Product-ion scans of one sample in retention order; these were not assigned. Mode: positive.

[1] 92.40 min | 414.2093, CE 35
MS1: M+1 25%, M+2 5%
147.0380 5
148.9717 22
150.0201 17
192.0308 9
193.0742 7
205.1455 40
206.0981 44
218.0215 7
233.1994 3
314.0382 5
315.1522 15
332.2359 8
333.2521 31
341.2308 3
379.3129 6
396.2613 11
397.2559 100

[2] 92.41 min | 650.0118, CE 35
264.7725 16
313.0098 18
337.1838 24
349.2759 16
379.3164 19
396.9711 15
446.3445 16
477.5375 22
487.3502 42
489.0670 28
491.2225 19
517.4799 19
569.1578 25
589.1252 74
591.3751 25
593.1967 42
603.4241 25
605.6216 42
613.4724 28
621.5111 33
631.3854 100
632.5039 78

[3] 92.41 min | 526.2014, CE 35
177.8640 14
251.0698 19
291.2902 11
298.2623 15
320.9286 21
339.1302 14
340.1588 18
341.1431 13
353.2573 16
379.3376 16
405.3303 23
408.3569 11
416.2139 14
424.3480 19
452.1454 36
459.2612 27
480.5325 20
484.8035 16
493.8438 12
507.7838 100
508.7588 56
509.5014 21

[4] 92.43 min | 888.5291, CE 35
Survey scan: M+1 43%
384.2976 6
393.4659 4
437.4772 7
453.0156 3
511.4590 15
524.4202 4
528.9044 10
529.5085 100
547.3713 4
625.7559 3
653.8336 4
655.3496 9
673.3942 67
691.4838 11
866.6561 5

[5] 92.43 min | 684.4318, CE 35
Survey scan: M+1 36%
236.0755 16
367.2606 21
399.0369 18
431.3873 16
467.2971 20
487.2177 27
488.3167 100
506.0806 15
509.1464 18
511.5855 19
538.1546 16
543.7109 15
547.2434 22
551.7860 39
573.7834 14
593.3327 14
627.6664 27
649.1966 27
650.3148 40
661.6935 14
667.2057 81
668.0261 14

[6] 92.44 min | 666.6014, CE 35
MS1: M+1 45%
192.1259 10
267.9287 14
311.3151 13
327.1337 13
366.2034 10
392.4449 13
404.2366 10
409.3083 12
420.2123 10
498.1970 13
503.2650 11
510.4706 11
562.6688 12
592.4823 15
604.9131 16
608.4649 15
610.4074 17
617.2579 12
620.0833 21
634.6447 10
648.5974 100
649.1994 42

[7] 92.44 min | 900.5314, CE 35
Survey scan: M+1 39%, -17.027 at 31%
269.2902 100
424.2328 34
465.5296 57
483.0724 16
501.2005 20
558.1507 36
579.2628 14
620.6047 20
645.0948 23
654.3609 25
681.5457 14
700.6263 16
706.2920 15
721.4282 21
730.2474 37
735.3234 54
757.9651 35
800.5571 32
818.9420 43
838.3940 17
856.2618 30
882.0055 96

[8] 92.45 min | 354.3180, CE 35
129.0916 3
295.0897 8
313.2435 100
326.2028 3
331.1803 37
336.3100 72

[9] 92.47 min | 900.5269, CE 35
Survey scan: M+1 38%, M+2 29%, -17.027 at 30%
457.8900 81
489.4490 39
506.2591 20
525.1938 67
526.4777 65
552.3886 23
570.3892 41
578.3975 36
585.3372 17
622.3636 22
650.2340 15
710.7747 16
737.6664 18
759.4802 16
782.1359 43
810.3234 27
818.9058 100
826.2622 20
840.6469 26
842.6447 50
856.9431 25
882.4327 93

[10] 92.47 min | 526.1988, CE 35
196.1608 26
211.7598 29
228.1257 27
288.9393 38
296.0950 40
321.1956 25
323.2469 27
351.1695 25
353.8184 57
394.0396 28
420.3329 34
423.9542 46
426.7072 30
454.4834 29
462.1346 72
465.3723 70
477.1148 31
480.7874 49
495.4409 35
507.2422 33
508.2585 100
509.1762 27

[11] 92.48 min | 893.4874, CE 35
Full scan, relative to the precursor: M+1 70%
453.3394 8
454.4366 7
615.3430 74
616.3164 100
617.2586 5
681.5902 39
682.4633 70
683.4357 4
731.8845 3
732.5582 11

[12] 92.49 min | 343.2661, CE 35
108.9904 4
301.3694 5
307.1383 7
325.2294 100

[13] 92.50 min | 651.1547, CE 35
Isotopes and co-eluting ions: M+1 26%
271.0657 100
433.1719 5
475.1638 4
519.1307 67
565.1579 9

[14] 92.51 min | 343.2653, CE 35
301.1431 3
325.2982 100

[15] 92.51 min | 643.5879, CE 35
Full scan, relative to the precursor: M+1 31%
193.1016 30
251.3095 36
283.1638 42
294.9011 28
325.3183 52
357.1518 35
397.3456 29
467.0927 42
471.2784 81
479.9114 39
499.5338 34
511.3539 65
513.3870 28
555.5533 40
559.5320 47
569.1459 43
583.3109 29
585.3314 46
611.7549 78
615.6776 31
624.7589 67
625.4614 100

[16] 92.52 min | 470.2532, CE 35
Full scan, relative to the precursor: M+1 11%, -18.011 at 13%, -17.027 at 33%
151.0671 18
214.0256 15
239.8254 10
278.3336 15
296.9814 14
332.9428 15
341.8149 17
365.3621 18
370.2244 13
373.8436 13
379.2286 14
380.6730 17
393.3341 18
396.0929 29
408.7260 10
410.2700 20
412.7730 35
424.3349 22
433.1586 11
451.0865 20
452.3081 100
453.3859 22

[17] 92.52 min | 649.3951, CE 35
265.1900 11
270.8916 13
313.3227 11
319.2818 11
321.2446 16
343.2269 12
383.1953 16
419.2540 14
451.4180 12
460.5549 14
477.2828 12
487.5705 32
489.2117 21
547.3791 29
561.4291 11
589.4761 45
591.4555 29
593.3843 56
595.3937 25
613.6129 16
615.2529 20
631.3702 100

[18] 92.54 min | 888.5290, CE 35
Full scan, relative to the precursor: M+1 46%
303.2763 12
438.4565 13
460.1304 19
480.4735 19
494.5270 13
528.9513 23
529.9159 17
530.5786 100
546.3430 13
607.1747 18
638.3875 11
674.3213 51
677.8039 13
707.2282 12
719.4813 12
755.5475 13
758.5502 12
815.2351 31
827.3190 13
830.7147 16
835.9789 16
871.4874 15

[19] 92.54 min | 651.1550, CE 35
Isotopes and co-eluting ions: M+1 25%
271.0629 100
433.1259 6
519.0984 64
565.0819 7
633.3096 3

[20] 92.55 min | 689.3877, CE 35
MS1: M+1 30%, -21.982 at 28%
439.3329 21
491.3463 100
671.2487 3

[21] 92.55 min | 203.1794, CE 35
80.9804 10
93.0344 3
94.9883 30
104.9839 18
107.0273 22
108.9656 20
118.9984 25
121.0586 16
123.0471 4
133.0452 35
147.0965 100
159.0958 5
161.0294 46
175.0343 33
185.0504 3

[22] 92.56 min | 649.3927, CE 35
239.0336 15
271.1307 52
309.2007 24
335.2285 13
365.4156 26
381.2714 12
399.7211 13
423.2169 13
433.3990 23
469.2485 15
475.4534 17
487.2398 44
534.6016 16
553.2266 17
563.9340 15
589.4337 25
592.6640 18
593.3621 21
603.4008 20
613.4234 28
619.5224 16
631.3054 100

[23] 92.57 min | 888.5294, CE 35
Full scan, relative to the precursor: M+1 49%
349.2046 16
413.3610 15
421.2784 10
489.5858 10
492.3403 25
511.6772 12
512.4155 20
529.6340 100
530.5172 30
540.8970 16
577.6058 27
619.3029 12
638.6895 34
665.1500 10
673.4957 8
674.3710 97
683.7816 10
831.7145 17
835.4305 30
843.2210 18
845.6269 16
853.2704 9

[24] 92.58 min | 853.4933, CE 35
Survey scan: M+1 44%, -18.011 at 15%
267.3009 49
353.0873 57
355.1702 61
367.3594 74
372.0972 59
441.4594 49
499.2189 70
521.2595 63
549.2582 77
553.7604 47
588.1642 58
621.6387 76
633.6877 80
649.3113 82
655.7525 99
665.6650 56
681.4796 100
723.4323 83
741.1918 53
793.8632 48
835.0201 63
836.2215 81

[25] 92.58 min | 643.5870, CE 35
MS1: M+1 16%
202.1936 11
239.1613 25
276.8731 13
293.1874 17
296.1473 18
311.2755 12
315.1974 17
339.2517 23
353.3804 25
369.3531 28
397.1416 14
410.8746 27
450.2111 16
455.4612 22
459.0871 15
545.1656 15
555.4172 19
567.2878 27
568.9955 23
608.3752 22
625.4986 100
626.9114 12

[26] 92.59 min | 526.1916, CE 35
252.8246 22
294.9467 20
320.8542 22
327.1569 32
353.8354 44
429.3997 33
451.2449 23
464.2919 67
465.4999 56
467.8895 41
479.6763 31
485.0309 24
489.4109 36
490.4895 43
491.2597 100
495.0400 60
506.1334 26
507.0195 93
507.7750 26
508.4587 100
509.2881 73
516.5193 50

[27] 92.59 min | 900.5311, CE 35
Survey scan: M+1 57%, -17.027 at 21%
365.2950 20
453.2086 30
491.4592 34
501.6855 26
527.6578 27
545.4473 31
567.5060 20
569.6064 21
588.1780 18
599.3234 28
609.6492 33
633.8427 25
645.5494 18
656.5679 52
674.0270 26
715.4527 28
728.8753 35
739.5536 25
795.5225 26
841.5125 28
883.2920 36
883.9294 100

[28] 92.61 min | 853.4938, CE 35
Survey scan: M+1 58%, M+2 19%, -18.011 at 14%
277.3465 22
333.3473 27
429.2650 26
433.0734 59
461.3887 31
467.7969 24
479.4606 65
480.2236 37
491.2576 38
554.3822 38
575.6096 29
581.4692 25
593.4772 26
602.5947 30
661.3069 29
663.3731 58
691.6603 31
723.4380 23
748.9626 22
794.0242 27
797.8124 24
835.5665 100

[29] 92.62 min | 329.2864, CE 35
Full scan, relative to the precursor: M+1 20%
108.9380 3
157.1583 4
183.0013 4
199.0959 5
215.1394 5
251.1533 13
253.0128 22
255.1255 12
269.1919 5
273.1257 3
283.1511 5
288.0229 4
297.1230 10
311.2023 100
314.2297 3

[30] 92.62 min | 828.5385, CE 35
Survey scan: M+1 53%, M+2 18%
278.1909 12
374.0425 12
419.7003 13
429.1232 14
439.5097 28
483.3977 18
498.4786 13
508.8786 21
520.1115 12
525.4596 12
549.4221 28
614.4870 19
637.4764 15
666.8793 28
667.5125 13
725.4788 12
730.4643 13
785.6935 12
797.0803 45
797.6862 100
801.2416 11
811.3130 20

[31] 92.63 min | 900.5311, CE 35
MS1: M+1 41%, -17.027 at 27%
262.9816 68
385.1647 71
401.4078 74
413.2813 70
419.0929 98
422.9413 99
451.3120 79
524.6116 58
607.3215 100
627.4340 98
643.4689 53
659.4882 54
697.3220 78
704.4777 53
712.3101 72
733.6324 79
780.5513 91
785.2844 65
857.1780 64
866.9023 53
869.0302 95
883.5803 100

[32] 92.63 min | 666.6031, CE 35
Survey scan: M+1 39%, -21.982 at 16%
214.1306 17
279.1488 13
287.0997 24
316.2601 22
356.0580 22
389.2311 26
439.1668 15
471.1411 15
472.1839 22
473.3096 19
480.3586 20
534.1273 14
536.1392 13
591.6703 13
592.4154 36
603.7480 32
606.3932 27
610.3699 38
617.4362 19
620.5777 25
631.2626 13
648.5462 100

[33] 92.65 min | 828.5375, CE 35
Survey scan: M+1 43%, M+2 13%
350.4026 13
381.0623 16
409.4946 13
417.4102 15
503.4886 24
505.4097 10
507.3785 15
525.2963 10
551.3004 13
553.2555 9
614.5330 10
655.2238 10
666.3215 24
667.4024 44
681.3246 8
712.9149 12
769.5519 14
770.2985 11
771.4226 24
797.4233 100
810.8278 20
811.8156 11

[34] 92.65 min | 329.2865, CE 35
130.9247 3
136.9909 5
171.1190 3
215.1281 3
229.1248 3
251.0338 15
252.9128 13
255.0685 14
271.0456 5
283.0493 5
293.0226 5
297.1916 3
311.2299 100

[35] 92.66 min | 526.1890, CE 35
161.0885 12
250.8611 12
270.3115 15
271.0016 20
307.2975 47
319.2772 17
341.3143 12
365.1456 20
424.9402 12
435.4527 12
438.4883 12
455.4877 15
459.4114 19
462.0941 10
464.2325 18
465.7889 32
479.2966 12
480.2621 9
483.3833 10
489.2722 47
507.3249 58
508.2304 100

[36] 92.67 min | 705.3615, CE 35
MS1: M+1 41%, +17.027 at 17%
251.2971 28
271.1743 25
417.1514 34
421.3119 40
449.2386 40
455.2078 41
503.1146 30
507.2322 65
519.7109 50
533.8567 30
545.3848 65
575.3946 38
591.6478 32
616.3491 24
631.5640 49
640.9498 23
645.3599 48
647.3752 31
669.5631 58
686.5760 100
687.4346 51
688.3551 24

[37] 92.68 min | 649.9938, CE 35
271.0042 18
281.0652 10
341.2348 12
347.3069 11
363.2000 13
369.1996 10
399.3111 11
417.2881 11
487.3759 11
507.3775 13
561.5603 10
572.3190 14
578.5876 10
589.6645 39
590.4895 10
593.2521 19
603.5724 20
609.7289 10
613.3624 15
618.4055 12
631.3806 100
632.6172 39

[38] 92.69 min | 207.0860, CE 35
69.0466 4
82.9276 5
88.9879 27
110.9019 8
119.1317 5
122.9480 8
128.9816 29
133.0356 48
144.9822 30
146.8601 27
149.0350 5
150.9453 100
161.0495 6
165.1316 8
165.9162 4
174.9330 4
176.0040 18
177.1578 6
179.0926 6
189.0691 91
192.0253 10

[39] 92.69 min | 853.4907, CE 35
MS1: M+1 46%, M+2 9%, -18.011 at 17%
291.2984 17
356.2542 28
357.2484 48
410.3764 28
440.1399 18
448.4343 35
467.7646 38
508.5099 37
650.0449 36
657.7469 19
664.4268 44
694.4255 43
766.1727 21
784.4673 21
796.4455 34
808.2042 19
809.4685 24
810.3325 19
828.7411 16
835.5090 34
836.3570 100
837.3157 52

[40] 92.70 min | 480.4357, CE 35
179.0852 9
202.1425 11
227.1754 8
263.9962 8
309.1317 7
314.3570 9
319.2727 9
341.3333 7
346.1277 8
367.1150 10
374.9710 8
392.4305 15
393.2791 19
406.2621 8
414.3643 7
417.4155 9
423.3235 12
445.1150 7
449.5492 9
452.2525 15
462.4945 100
463.3864 24

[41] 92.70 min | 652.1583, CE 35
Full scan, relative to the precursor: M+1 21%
271.0208 82
272.1609 100
433.1044 7
434.1769 8
469.8948 4
475.0980 3
476.1168 3
519.1495 18
520.0932 92
565.9839 12
591.3843 5
633.3852 10
634.1785 5

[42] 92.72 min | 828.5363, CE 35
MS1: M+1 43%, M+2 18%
333.1073 4
376.3303 4
472.2996 7
481.2221 5
483.2183 4
502.3824 7
525.5167 4
535.9108 6
541.4002 4
542.2764 9
548.3966 17
608.5432 5
613.6252 6
666.3597 5
694.7169 6
697.8224 4
707.7966 3
767.8024 10
793.4113 4
796.4125 100
809.5591 7
810.9671 6

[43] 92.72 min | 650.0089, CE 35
305.2147 9
327.3608 11
374.9938 8
381.3725 10
395.2424 15
421.4995 8
441.1743 22
485.4111 10
487.4044 16
536.7151 10
549.3327 10
561.5342 20
562.4305 12
575.3430 15
589.5662 14
592.6298 23
593.5757 20
595.6039 19
603.4557 11
613.4147 14
631.2673 100
632.2693 16

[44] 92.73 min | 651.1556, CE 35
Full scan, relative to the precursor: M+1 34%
271.0863 92
272.1188 100
404.3749 3
433.0088 5
434.0750 5
476.2247 6
519.0231 32
520.0771 80
565.9085 9
591.3498 4
633.5064 13
634.2206 6

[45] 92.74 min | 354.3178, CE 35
294.0826 3
295.1747 10
313.2758 100
318.3461 3
326.1987 5
330.6500 11
331.2528 24
336.2146 56

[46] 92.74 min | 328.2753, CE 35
129.0490 3
213.1863 4
214.0598 6
250.1833 9
282.2251 6
292.3657 6
310.2032 100

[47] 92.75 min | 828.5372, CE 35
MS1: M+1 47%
282.8969 5
307.0785 7
314.1293 4
382.3168 5
501.8739 4
512.5999 4
530.6210 5
548.2565 11
613.5490 14
648.4387 10
654.2130 5
663.8400 9
691.3989 4
738.6806 6
748.0148 9
768.9417 12
775.2053 9
784.2646 5
793.6979 5
796.4407 100
799.5070 5
810.4933 22

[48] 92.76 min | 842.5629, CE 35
335.2159 24
366.2596 19
399.9445 22
512.7651 39
533.3848 34
535.2824 23
548.2558 20
625.0236 22
677.5182 19
678.5159 77
696.4501 19
709.5146 21
711.4984 27
744.5713 50
752.5074 53
754.6389 23
798.5085 24
806.5610 30
808.4692 21
810.5528 19
824.4423 100
825.7911 32

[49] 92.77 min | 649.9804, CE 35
237.2476 11
271.1118 21
279.1833 11
358.9584 10
377.2891 10
383.2772 12
417.2372 11
443.2283 11
477.5247 15
489.5604 12
491.1636 16
517.3968 11
533.0558 15
572.2738 12
575.2355 27
577.9323 13
587.2278 17
589.4097 63
593.4094 18
613.3201 19
631.4200 100
632.4525 11

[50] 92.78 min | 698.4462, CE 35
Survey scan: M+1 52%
213.1940 12
319.3184 10
483.1501 13
501.3343 100
519.1823 12
524.2726 17
551.5609 13
552.3060 17
558.4081 18
600.2994 10
624.4201 29
630.8685 15
645.4120 71
654.1661 11
656.5173 14
663.3322 28
666.6604 15
668.3144 12
670.3161 16
679.5214 12
680.6094 72
681.3383 21

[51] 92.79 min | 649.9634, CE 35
265.3167 13
307.1425 12
311.1000 13
417.4079 12
433.2512 15
438.1699 14
465.2009 17
478.4661 21
494.4143 12
519.2466 11
531.3467 20
532.3045 13
575.1370 16
587.4014 20
589.3172 19
591.3005 29
592.1695 12
593.4051 33
603.4635 13
606.6307 13
631.2955 100
632.5853 12

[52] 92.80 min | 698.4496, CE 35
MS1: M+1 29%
361.1921 10
362.2853 9
403.3302 11
438.2709 8
451.4637 9
483.5056 7
501.3403 100
525.0901 8
526.4888 7
579.8107 8
609.5579 10
624.3362 8
644.9448 16
645.5512 11
654.2908 7
662.6335 26
663.4523 14
667.4542 7
669.5596 9
670.4095 15
680.3005 23
681.2206 9

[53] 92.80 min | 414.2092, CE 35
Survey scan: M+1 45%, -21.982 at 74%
147.1647 8
149.0589 32
179.8641 6
187.1929 6
192.1862 15
205.0617 89
217.1597 4
218.0967 8
232.1112 9
245.9295 3
288.2112 7
314.2030 23
332.2105 40
354.1703 4
378.1014 13
379.4234 5
396.1823 100
397.3247 5
399.3234 5

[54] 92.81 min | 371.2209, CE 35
166.9873 8
171.1653 5
187.0767 6
197.0835 7
199.1386 5
213.2628 4
217.1743 6
269.1266 16
272.2078 5
292.9566 5
294.2384 5
295.1197 5
297.1623 6
311.1870 6
313.3039 7
326.2942 6
328.6770 6
335.1963 9
339.3016 6
341.3537 5
353.3968 100
355.0978 84

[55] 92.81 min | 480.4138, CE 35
269.1416 25
293.3026 83
335.9966 40
348.0648 30
350.6616 21
352.1913 45
360.9818 22
374.2036 23
395.1963 33
403.0914 29
406.1594 22
412.3758 72
418.4962 35
420.4961 57
421.2633 26
422.3522 21
423.6944 93
433.8280 29
444.2529 89
450.3535 30
462.1302 100
463.4425 52

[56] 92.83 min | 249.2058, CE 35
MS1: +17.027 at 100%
100.9473 5
114.9525 32
116.9554 18
173.0331 100
174.9774 7
231.0929 15

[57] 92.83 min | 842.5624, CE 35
248.1845 20
322.2811 69
407.3686 27
438.4108 18
452.8507 34
459.2402 18
482.5720 31
531.8318 90
545.2424 50
551.2822 66
596.8646 56
633.2003 22
643.5120 20
656.6258 46
678.6147 100
679.8254 42
693.5008 24
712.4744 19
779.2767 32
810.9951 55
824.8819 35
825.4957 32

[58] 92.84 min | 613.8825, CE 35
185.0262 12
205.1588 13
220.8000 13
247.1960 16
267.1726 17
307.8340 12
311.1098 24
379.3214 17
419.1948 20
425.4111 15
465.4713 12
477.4050 12
479.2964 18
481.1464 23
483.4708 17
525.2602 23
577.0426 17
578.3262 13
579.2839 17
581.4268 15
595.2480 100
596.7171 35

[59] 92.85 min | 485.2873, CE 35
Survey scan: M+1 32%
237.2975 13
245.0479 20
253.1089 15
255.0474 14
267.0016 26
297.2023 14
339.1454 14
340.9382 21
353.2312 40
367.2250 13
369.3008 17
393.3347 17
397.2342 16
402.3977 24
411.0546 14
425.2953 38
427.2037 17
442.5325 32
443.4249 23
453.0597 19
457.4026 15
467.4168 100

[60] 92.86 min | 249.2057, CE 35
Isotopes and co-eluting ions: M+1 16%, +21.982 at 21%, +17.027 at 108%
114.9236 25
116.9644 12
172.9687 100
174.8594 8
230.9422 14

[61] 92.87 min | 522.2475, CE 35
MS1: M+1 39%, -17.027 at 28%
184.2149 16
196.8848 3
197.9731 3
309.2236 5
323.3445 4
357.0734 4
384.9641 7
404.3782 3
434.2154 8
440.1441 5
447.6987 3
462.3370 4
463.3096 6
476.7659 4
486.2061 5
504.1633 100
505.1294 47

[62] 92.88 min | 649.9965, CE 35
271.1688 29
356.3131 12
405.1895 11
442.4713 11
444.1557 11
451.2524 12
458.4360 10
473.4332 19
475.0976 17
491.2953 10
539.2856 18
547.4889 12
550.6693 12
559.5583 18
589.5463 39
590.7578 17
592.8066 34
593.5551 14
613.6796 20
631.3493 100
632.4464 48
641.1828 12

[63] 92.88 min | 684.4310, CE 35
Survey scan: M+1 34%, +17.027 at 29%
213.1107 12
282.1613 10
311.2382 10
341.3228 15
382.4316 10
408.7194 12
413.2551 22
417.3762 18
428.9961 13
464.3893 16
478.3839 10
487.4421 72
509.6524 14
548.3273 12
570.0162 23
580.5344 9
593.0867 11
610.2929 19
625.2504 12
638.1924 41
648.7986 27
666.3535 100

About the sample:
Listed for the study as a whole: Petroselinum crispum, blank sample
MS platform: LTQ-FT (Thermo Fisher Scientific)
Sample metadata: cultivar: Paramount; tissue: shoot; organism: Petroselinum crispum; treatment: greenhouse grown
Project: LC-MS analysis of parsley
